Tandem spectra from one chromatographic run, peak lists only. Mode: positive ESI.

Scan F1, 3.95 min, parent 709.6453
strong (>50%): 84.091, 129.109 | medium (10-50%): 86.110, 106.058, 130.090, 147.089, 185.098, 217.083, 240.136, 244.130, 327.168, 358.150, 373.183, 394.189, 527.196, 544.199, 585.242, 658.269

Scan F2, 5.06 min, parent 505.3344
strong (>50%): 505.332 | medium (10-50%): 136.012, 214.241, 331.225, 335.384, 355.150, 459.168 | weak (<10%): 150.101, 197.042, 206.969, 213.093, 257.197, 275.052, 288.900, 311.034, 326.905, 347.357, 468.398

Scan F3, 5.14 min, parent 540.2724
strong (>50%): 233.191 | medium (10-50%): 78.085, 87.064, 147.121, 157.114, 162.026, 180.048, 232.223, 232.945, 233.061, 234.195, 308.095, 364.893, 365.106, 380.969, 418.940, 453.081, 507.493

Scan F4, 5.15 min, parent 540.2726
strong (>50%): 233.193 | medium (10-50%): 107.099, 145.102, 155.070, 162.031, 164.041, 179.053, 215.048, 234.193, 239.156, 258.969, 259.139, 309.098, 309.165, 317.019, 395.163, 395.978, 419.183

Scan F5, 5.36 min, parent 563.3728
strong (>50%): 563.376 | medium (10-50%): 188.031, 189.991, 216.122, 227.165, 380.961, 385.182, 388.881, 399.236 | weak (<10%): 198.902, 219.065, 261.098, 310.021, 337.127, 361.094, 364.896, 376.857, 509.294

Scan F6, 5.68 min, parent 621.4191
strong (>50%): 621.417 | medium (10-50%): 164.071, 164.930, 177.107, 240.970, 324.233, 345.175, 373.173, 374.832, 375.140, 375.980, 386.998, 395.147, 432.965, 449.066, 449.268, 477.068, 574.188

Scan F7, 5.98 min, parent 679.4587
strong (>50%): 679.461 | medium (10-50%): 269.108, 371.154, 453.127, 564.011 | weak (<10%): 184.078, 208.109, 329.210, 359.099, 367.186, 376.184, 478.054, 492.139, 518.116, 539.254, 564.068, 587.419, 646.409

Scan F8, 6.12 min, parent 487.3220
strong (>50%): 487.323 | medium (10-50%): 142.951, 273.163, 305.043, 317.946, 387.980, 404.012, 445.274 | weak (<10%): 62.927, 120.097, 125.019, 141.093, 225.177, 276.905, 308.885, 309.175, 309.997, 377.237

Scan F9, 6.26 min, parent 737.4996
strong (>50%): 737.503 | medium (10-50%): 117.099, 135.008, 142.967, 184.084, 257.222, 411.180, 422.208, 438.197, 450.799, 453.157, 477.863, 486.706, 508.214, 556.858, 641.264, 654.795, 699.284

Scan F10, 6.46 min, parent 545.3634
strong (>50%): 545.364 | medium (10-50%): 97.072, 107.095, 119.095, 123.895, 197.117, 243.222, 249.179, 263.190, 341.058, 341.297, 353.919, 362.270, 385.276, 395.471, 494.036, 503.323, 505.224

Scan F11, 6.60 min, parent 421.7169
strong (>50%): 172.960, 285.055, 367.194 | medium (10-50%): 105.080, 136.938, 149.136, 154.948, 173.080, 224.101, 228.975, 241.069, 301.102, 335.152, 336.156, 353.164, 359.053, 362.429, 419.155

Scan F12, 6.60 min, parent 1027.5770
strong (>50%): 502.291, 526.290 | medium (10-50%): 361.274, 385.269, 484.289, 503.296, 504.289, 508.281, 524.275, 527.297, 528.297, 548.271 | weak (<10%): 354.278, 362.281, 386.284, 509.282, 509.327, 525.275

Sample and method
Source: Mus musculus
Acquired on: maXis
Sample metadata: sex: female; genotype: specific pathogen free; method: extraction methanol-water (1:1); C18 positive ESI; extract: methanol-water (1:1); health: healthy
Study: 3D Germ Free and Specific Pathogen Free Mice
